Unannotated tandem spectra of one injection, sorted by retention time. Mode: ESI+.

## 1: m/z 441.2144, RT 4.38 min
- very strong (over 70%): 177.0585
- strong (30 to 70%): 145.0324
- medium (10 to 30%): 178.0618 265.1588
- weak (up to 10%): 248.1295 269.1906

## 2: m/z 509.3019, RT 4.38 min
- very strong (over 70%): 384.2778
- strong (30 to 70%): 126.0265 259.1934
- medium (10 to 30%): 385.2805 85.0336 383.2925 297.2088 330.1783 144.1067
- weak (up to 10%): 348.1884 343.1665 180.1047 325.2034 260.1988 177.1679 195.1786 344.1712 298.2121 241.1866 223.1735 255.1719 240.1993 162.1185 351.1864 385.1390 187.1529 343.2134 386.2833

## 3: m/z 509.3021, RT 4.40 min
- very strong (over 70%): 384.2775
- strong (30 to 70%): 126.0267 259.1942 85.0345 255.1728
- medium (10 to 30%): 330.1746 385.2790 180.1057 297.2166 383.2952 343.1688 130.0917 144.1062 507.2727
- weak (up to 10%): 325.2023 198.0904 325.1807 348.1888 385.1417 195.1773 337.1812 507.3069 86.1025 121.1042 223.1711 331.1854 379.2276 471.2856

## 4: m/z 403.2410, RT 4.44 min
- very strong (over 70%): 331.2119
- medium (10 to 30%): 332.2153

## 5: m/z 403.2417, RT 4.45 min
- very strong (over 70%): 331.2122
- medium (10 to 30%): 332.2148

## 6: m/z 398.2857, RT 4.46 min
- very strong (over 70%): 131.0746
- medium (10 to 30%): 331.2112 117.0971 103.0807
- weak (up to 10%): 344.2575 379.3005 147.0844 175.0777 361.2879 93.0761 79.0598 363.3003 348.2945 133.1073 149.1012 189.0989 121.1063 129.0765 255.1719 175.1343 245.1910 362.2855 303.0306 159.0997 119.0895

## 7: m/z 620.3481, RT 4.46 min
- very strong (over 70%): 466.2349 206.1210 454.2722 277.1946 540.0075
- strong (30 to 70%): 472.2831 467.2413 468.2494 591.3182 373.1787 455.2700
- medium (10 to 30%): 477.9915 558.0197 473.2862 465.2264 278.1986 464.2216 207.1244 393.9731 455.9909 475.9940 589.3052
- weak (up to 10%): 343.1670 415.9753 592.3240 442.2745 344.1762 413.9820

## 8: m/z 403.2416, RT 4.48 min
- very strong (over 70%): 331.2123
- medium (10 to 30%): 332.2152

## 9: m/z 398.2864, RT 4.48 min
- very strong (over 70%): 131.0748
- medium (10 to 30%): 103.0805 331.2111
- weak (up to 10%): 117.0951 175.1351 132.0768 346.2806 95.0906

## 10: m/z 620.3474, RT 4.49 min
- very strong (over 70%): 466.2353 373.1781
- strong (30 to 70%): 540.0061 591.3201 464.2195 465.2258
- medium (10 to 30%): 467.2402 477.9906 589.3032 558.0175 206.1220 468.2529 277.1927 454.2727 475.9955 455.9887 374.1808 393.9729 499.2709 250.1109 299.1416 472.2837
- weak (up to 10%): 592.3209 498.2586 413.9774 415.9717 497.2508 363.1927

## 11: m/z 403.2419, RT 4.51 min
- very strong (over 70%): 331.2119
- medium (10 to 30%): 332.2153

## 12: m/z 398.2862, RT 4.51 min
- very strong (over 70%): 131.0747
- medium (10 to 30%): 103.0799 331.2123
- weak (up to 10%): 132.0793 117.0943 189.1165

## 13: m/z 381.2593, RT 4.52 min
- very strong (over 70%): 131.0746
- strong (30 to 70%): 103.0798
- medium (10 to 30%): 231.1415 213.1317 185.1373
- weak (up to 10%): 287.1062 132.0797 381.2585 143.0887 315.0980 59.0570 175.1347 185.0967 95.0907 133.0676 159.0836 104.0843 180.1085 157.1035 129.0749 105.0719 304.1331 145.1049 105.0325 119.0902 189.1206 85.0704 232.1401

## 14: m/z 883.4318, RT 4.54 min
- very strong (over 70%): 617.2503
- strong (30 to 70%): 323.0938 439.1884 618.2542
- medium (10 to 30%): 589.2551 324.0973 422.1620 315.1367 440.1898
- weak (up to 10%): 493.1999 250.1478 619.2554 590.2598 615.2333 267.1732 298.1122 437.1728 137.0646 423.1638 291.0687 421.1793

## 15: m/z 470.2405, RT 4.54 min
- very strong (over 70%): 345.1477
- medium (10 to 30%): 346.1514 261.1248
- weak (up to 10%): 110.0760 468.3076 131.0914 180.1037 351.1855 156.0820

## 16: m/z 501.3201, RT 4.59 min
- very strong (over 70%): 245.1680
- strong (30 to 70%): 273.1628 217.1739
- medium (10 to 30%): 98.1012 116.0745 134.1006 246.1708 274.1662 345.1435 132.0852 218.1767
- weak (up to 10%): 363.1552 86.1005 229.1567 337.2549 463.2718 126.0247 99.1051 303.1368

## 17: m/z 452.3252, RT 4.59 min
- very strong (over 70%): 156.0812
- strong (30 to 70%): 110.0765 406.3095
- medium (10 to 30%): 407.3081 415.3224 397.3150 408.3225 145.1054 253.1979 147.1213 171.1229 281.2239
- weak (up to 10%): 137.0655 157.0837 159.1212 271.2084 95.0641 107.0895 379.3036 416.3297 112.0918 450.2998 449.2684 251.1845 143.0911 133.1073 398.3183 199.1458

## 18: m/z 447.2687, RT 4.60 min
- very strong (over 70%): 375.2371
- medium (10 to 30%): 376.2397
- weak (up to 10%): 140.1120 124.0803 271.2091 136.0663 159.1204 253.1989 149.1360 95.0905 293.2162 445.2604 145.1031 147.1215 133.1064 351.1848 121.1067 415.3220 109.1072 213.1684

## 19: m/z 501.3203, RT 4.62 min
- very strong (over 70%): 245.1685
- strong (30 to 70%): 217.1733 273.1636 98.1017
- medium (10 to 30%): 134.1013 246.1697 116.0750 132.0861
- weak (up to 10%): 274.1684 345.1475 86.1015 229.1576 218.1770 337.2540 120.0853 462.2676 463.2703 498.3128 157.1073 208.0668 209.1377 199.1512 95.0904 363.1634

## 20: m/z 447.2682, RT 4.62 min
- very strong (over 70%): 375.2371
- medium (10 to 30%): 376.2432 159.1205 134.0312
- weak (up to 10%): 271.2085 231.0518 291.1997 88.0269 124.0799 253.1951 136.0671 187.1541 279.2314 145.1042 165.0964 140.1124 95.0904 260.0434 351.1830 81.0762 137.0647 281.2313 251.1819 147.1212 287.2051 387.2049 389.2543 116.0751

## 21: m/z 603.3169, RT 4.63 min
- very strong (over 70%): 313.1791
- strong (30 to 70%): 180.1057 303.1722
- medium (10 to 30%): 341.1751 263.1407 227.1058 200.0959 314.1836 357.1847 120.0851 295.1639
- weak (up to 10%): 228.0904 227.1798 267.1748 251.1430 488.2452 116.0752 229.1571 264.1434 315.1357 345.1474 283.1677 124.0803 269.1545 317.1511 480.3245 543.2109 482.2293

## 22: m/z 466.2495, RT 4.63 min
- very strong (over 70%): 225.1644
- strong (30 to 70%): 181.1379
- medium (10 to 30%): 253.1603 86.1016 279.1761 169.1369 160.0825 273.1670 226.1681 112.0793 209.1342 124.1167 253.1967 172.1206 345.1507 159.1239
- weak (up to 10%): 120.0847 166.0912 197.1332 139.0899 131.0744 279.2339 126.1326 192.1041 317.1889 464.2757 109.1104 119.0894

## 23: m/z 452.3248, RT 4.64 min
- very strong (over 70%): 110.0762 156.0811
- strong (30 to 70%): 406.3097
- medium (10 to 30%): 407.3054
- weak (up to 10%): 397.3127 408.3199 112.0917 147.1218 271.2109 109.1058 119.0901 121.1066 379.2998 95.0636 159.1210 111.0772 398.3134 145.1043 133.1081 135.1217 450.2995 209.1379 157.0837 173.1368 107.0915 355.2282 105.0740 211.1501

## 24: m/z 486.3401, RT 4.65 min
- very strong (over 70%): 359.1619
- strong (30 to 70%): 131.0750 331.1682 360.1640
- medium (10 to 30%): 271.1465 103.0788 361.1681
- weak (up to 10%): 156.0814 133.1053 353.2543 152.0746 419.2656 371.2627 209.1363 299.1446 185.1393 335.2373 161.1358 332.1672 369.2463 99.0836 483.2333 126.0977 164.0750 187.1511 300.1432 145.1039 313.1597

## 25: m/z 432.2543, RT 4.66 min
- very strong (over 70%): 228.0512 229.0593
- medium (10 to 30%): 230.0629 293.2144 165.0938 145.1060
- weak (up to 10%): 109.1066 240.1085 414.2404 159.1218 137.0639 187.1536 253.1968 157.1042 304.1261 160.0442 258.1177 107.0547 147.1203 121.1063 162.1188 308.1572 417.0896 173.1380 149.1011 291.1984 199.1542 125.1024

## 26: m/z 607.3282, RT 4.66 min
- very strong (over 70%): 180.1055
- strong (30 to 70%): 303.1720 357.1837
- medium (10 to 30%): 358.1893 301.1593 181.1104
- weak (up to 10%): 605.3329 483.2730 116.0764 481.2564 484.2466 304.1732 482.2358 124.0789 182.0870 347.1613 605.2596 263.1435 359.1648 534.2057 120.0866 317.1484 587.2543 313.1791 605.3035 86.1020 371.1185 302.1637

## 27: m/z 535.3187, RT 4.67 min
- very strong (over 70%): 410.2925
- strong (30 to 70%): 126.0260 249.1883
- medium (10 to 30%): 411.2960 409.3086 144.1058 85.0335 462.2692
- weak (up to 10%): 374.2023 121.1060 133.1058 137.1001 231.1781 213.1686 351.2200 250.1914 147.1203 135.1210 333.2095 203.1820 356.1888 221.1940 337.2541 119.0900 162.1165 463.2719 412.2974 480.2798

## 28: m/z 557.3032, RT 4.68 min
- very strong (over 70%): 148.0082 554.2480 192.1065
- strong (30 to 70%): 555.2514 498.2153
- medium (10 to 30%): 305.1901 373.2005 432.2766 396.1817 126.0268 288.1967 457.3281 428.2094 536.2357 144.1064 137.0643 499.2198 229.1580 433.2791
- weak (up to 10%): 116.0754 372.2180 333.1805 177.0585 374.2058 147.1201 267.1711 431.2875 86.1003

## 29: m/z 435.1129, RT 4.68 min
- very strong (over 70%): 229.0580 228.0517
- medium (10 to 30%): 230.0605 216.1065
- weak (up to 10%): 107.0897 397.3106 159.1227 109.1062 188.0387 147.1197 119.0901 170.1025 199.1523 293.2142 253.1992 173.1366 381.3159 240.1098 414.2311 139.1142 164.0736 417.0883 271.2102 146.0294 231.0563 145.1035 157.1057 255.2154

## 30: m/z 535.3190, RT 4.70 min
- very strong (over 70%): 410.2923
- strong (30 to 70%): 126.0264 249.1882 462.2689 463.2868
- medium (10 to 30%): 411.2963 337.2549 121.1064 213.1667 409.3076 147.1213 85.0337 148.0094 144.1055 133.1060
- weak (up to 10%): 231.1790 533.3498 374.2009 464.2787 203.1842 162.1169 250.1936 356.1963 135.1205 484.2475 137.1022 338.2589 151.1176

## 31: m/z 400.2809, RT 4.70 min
- very strong (over 70%): 221.1580 85.0333
- strong (30 to 70%): 228.0499 119.0901 331.2118 203.1453 175.1531
- medium (10 to 30%): 185.1347 93.0761 144.1046 147.1205 123.0861 109.1055 133.1057 137.0991 161.1367 131.0552 107.0893 193.1624 222.1566 323.1876 135.1217 105.0761 123.0485 121.1092 364.2971 139.0802 229.0572

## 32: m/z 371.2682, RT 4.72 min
- very strong (over 70%): 353.2525 159.1208
- strong (30 to 70%): 107.0906 147.1217 355.2668 259.1754 145.1050 157.1056 161.1360 135.1212 119.0901 131.0904 354.2534 105.0748
- medium (10 to 30%): 211.1509 199.1539 335.2383 173.1373 185.1372 252.1915 133.1054 237.1673 109.1072 121.1051 213.1663 245.1561 169.1026 149.1364

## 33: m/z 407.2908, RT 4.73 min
- very strong (over 70%): 353.2496
- strong (30 to 70%): 371.2608 213.1680 325.2549 227.1475 245.1579 145.1056
- medium (10 to 30%): 199.1513 335.2412 147.1219 354.2553 105.0751 159.1211 259.1719 231.1777 326.2582 157.1067 171.1211 211.1505 133.1062 197.1359 107.0906 307.2495 143.0915 209.1358 131.0887 313.2172 369.2438

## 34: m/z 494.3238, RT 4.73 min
- very strong (over 70%): 287.1666 258.1884 245.1568 312.1998
- strong (30 to 70%): 330.2095 304.1956
- medium (10 to 30%): 161.0663 136.0809 203.0743 313.1871 376.2131 395.2596 174.0949 259.1896 305.1941 192.1057 277.2222 109.1069 394.2742 134.0651 149.1015 186.1528 155.1101 204.0755 412.2871 182.0868 419.2656 349.1721

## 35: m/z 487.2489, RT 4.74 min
- very strong (over 70%): 371.2614
- strong (30 to 70%): 353.2509
- medium (10 to 30%): 372.2645 335.2395 354.2526
- weak (up to 10%): 245.1583 259.1713 145.1053 373.2686 229.1636 159.1212

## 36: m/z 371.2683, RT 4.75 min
- very strong (over 70%): 353.2516
- strong (30 to 70%): 145.1057 159.1208 173.1374
- medium (10 to 30%): 147.1213 157.1040 213.1682 119.0906 197.1382 107.0904 355.2662 185.1363 161.1378 252.1908 109.1074 133.1061 143.0891 199.1510 255.1792 105.0740 354.2536 259.1732 335.2402 169.1074 121.1060 211.1511 245.1585 131.0905

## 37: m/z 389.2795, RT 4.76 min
- very strong (over 70%): 371.2606 353.2515
- strong (30 to 70%): 159.1215 145.1059 259.1732 372.2625
- medium (10 to 30%): 157.1035 133.1054 119.0887 173.1373 197.1382 354.2567 245.1571 147.1216 121.1078 199.1504 131.0899 335.2387 183.1215 211.1535 171.1202 213.1660 123.0855 243.1758 91.0590 185.1377 265.1995 107.0891

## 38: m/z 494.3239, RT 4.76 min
- very strong (over 70%): 312.1985
- strong (30 to 70%): 330.2093 287.1688
- medium (10 to 30%): 313.1872 245.1570 258.1900 376.2149 136.0794 304.1954 161.0643 395.2644 331.2108 412.2885 277.2201 133.0689 147.1207 182.0857 159.0830 165.0587
- weak (up to 10%): 377.2196 288.1670 430.2972 295.1729 151.1160 171.0856 134.0662 394.2740 149.0996

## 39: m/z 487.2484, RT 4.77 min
- very strong (over 70%): 371.2611
- strong (30 to 70%): 353.2507
- medium (10 to 30%): 372.2647 182.0868 354.2550 159.1212 335.2385
- weak (up to 10%): 295.1709 267.1796 154.0908 135.1197 133.1052 173.1362 229.1590 161.1391 107.0908 255.1752 259.1742 119.0886 199.1537 301.2180 95.0913 317.2313 149.1004 233.1286 227.1490 180.1092 149.1358

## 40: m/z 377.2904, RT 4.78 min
- very strong (over 70%): 359.2717 342.2440
- strong (30 to 70%): 216.1073 228.0512 147.0852 121.1056 243.1760 271.1715 131.0884 159.0842 225.1678 201.0950 169.1065 215.1119
- medium (10 to 30%): 187.1158 173.1013 93.0743 159.1196 253.1633 343.2486 175.1171 145.1048 107.0904 163.0806 79.0597 105.0742 147.1216 360.2752

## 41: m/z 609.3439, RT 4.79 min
- very strong (over 70%): 180.1061
- strong (30 to 70%): 303.1734
- medium (10 to 30%): 181.1087 484.2453
- weak (up to 10%): 182.0847 304.1778 164.0754 287.1425 124.0807 317.1536 485.2498

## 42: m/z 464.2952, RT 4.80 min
- very strong (over 70%): 461.2730 389.2542
- strong (30 to 70%): 462.2767
- medium (10 to 30%): 390.2577 156.0821 126.0263 464.2893
- weak (up to 10%): 215.1835 199.1490 119.0902 339.1497 147.1214 159.1199 152.0608 151.1204 135.1197 123.0863 121.1044 301.1579 93.0745 228.0518 462.2024 255.2133 273.1649 321.2632 201.1661 121.0677 149.1360

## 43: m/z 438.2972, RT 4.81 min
- very strong (over 70%): 123.0485 277.1829
- strong (30 to 70%): 85.0337
- medium (10 to 30%): 249.1886 278.1866 379.2134 144.1058 163.0794
- weak (up to 10%): 131.0749 124.0519 137.0626 295.1935 149.0632 250.1899 380.2208 301.1799 177.0960 147.0477 135.1219 165.0923 419.2416 109.1060 121.1061 133.1063 315.1971 86.0380

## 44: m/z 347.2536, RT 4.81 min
- very strong (over 70%): 293.2130
- strong (30 to 70%): 275.2036 121.1058
- medium (10 to 30%): 133.1057 265.2195 95.0908 81.0756 294.2187 147.1214 135.1197 109.1051 159.1214 145.1051 107.0898 173.1357 257.1905 247.2072 149.0993 93.0746 131.0912 276.2095 177.1317 105.0739 239.1834 119.0891 153.0950 155.1128
- weak (up to 10%): 161.1388

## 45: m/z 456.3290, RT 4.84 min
- very strong (over 70%): 131.0746
- medium (10 to 30%): 103.0803 389.2542
- weak (up to 10%): 189.1171 175.1357 132.0779 117.0939 454.3245

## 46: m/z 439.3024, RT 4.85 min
- very strong (over 70%): 131.0749
- medium (10 to 30%): 123.0481 277.1847 231.1167 103.0802 249.1889
- weak (up to 10%): 419.2500 85.0348 117.0961 85.0714 132.0766 163.0765 278.1870 177.0568 119.0903 437.2578 379.2172 175.1407 315.1616 175.1143 380.2192 147.0473 149.1365 151.0881 161.0645 147.0861 187.1171 59.0571

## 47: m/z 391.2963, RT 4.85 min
- very strong (over 70%): 355.2652
- strong (30 to 70%): 147.1208 161.1363 119.0896 133.1049
- medium (10 to 30%): 159.1204 145.1046 213.1683 309.2632 107.0898 353.2524 356.2681 199.1509 95.0908 105.0757 337.2585 193.1297 135.1206 121.1066 93.0736 171.1206 109.1049 175.1153 177.0576 197.1371 173.1357 187.1507 149.1349

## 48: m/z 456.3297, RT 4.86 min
- very strong (over 70%): 131.0749
- medium (10 to 30%): 389.2528 103.0802
- weak (up to 10%): 132.0784 117.0955 189.1153 85.0698 175.1358

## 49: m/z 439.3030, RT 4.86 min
- very strong (over 70%): 131.0750
- medium (10 to 30%): 137.0642 103.0795 123.0494
- weak (up to 10%): 231.1155 144.0491 351.0907 308.0694 382.3245 132.0764 277.1793 121.1060 175.1349 282.2303 225.1693 213.1662 161.1354 109.1057 149.1364 267.1747 147.1210 99.0859 400.3187 315.1651 250.1461 145.1074 227.1483 264.1514

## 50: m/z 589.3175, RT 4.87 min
- very strong (over 70%): 464.2200 465.2264
- strong (30 to 70%): 466.2336
- medium (10 to 30%): 421.2383 348.2085 406.2141 467.2380 392.1999 299.1427
- weak (up to 10%): 346.1932 422.2414 447.2194 405.2060 333.1859 343.1687 301.1567 349.2115 465.1462 407.2192

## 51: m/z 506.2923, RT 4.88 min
- very strong (over 70%): 355.2660
- strong (30 to 70%): 356.2698 373.2774
- medium (10 to 30%): 184.0786 161.1369 433.2828 213.1677 374.2798 121.1050
- weak (up to 10%): 241.2036 159.1226 245.1559 261.1879 133.1052 119.0911 165.0951 353.2293 504.3419 173.1356 132.1081 504.2804 123.1213 149.1382 503.2755 413.2635 179.1113 317.1546 149.1020

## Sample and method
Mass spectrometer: impact
Study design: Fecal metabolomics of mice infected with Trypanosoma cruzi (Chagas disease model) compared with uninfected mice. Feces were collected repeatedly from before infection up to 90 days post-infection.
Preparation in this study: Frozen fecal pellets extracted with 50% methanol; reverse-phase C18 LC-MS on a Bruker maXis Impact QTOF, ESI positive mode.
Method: LC-MS C18 positive ESI, maXis Impact
Run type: pooled QC
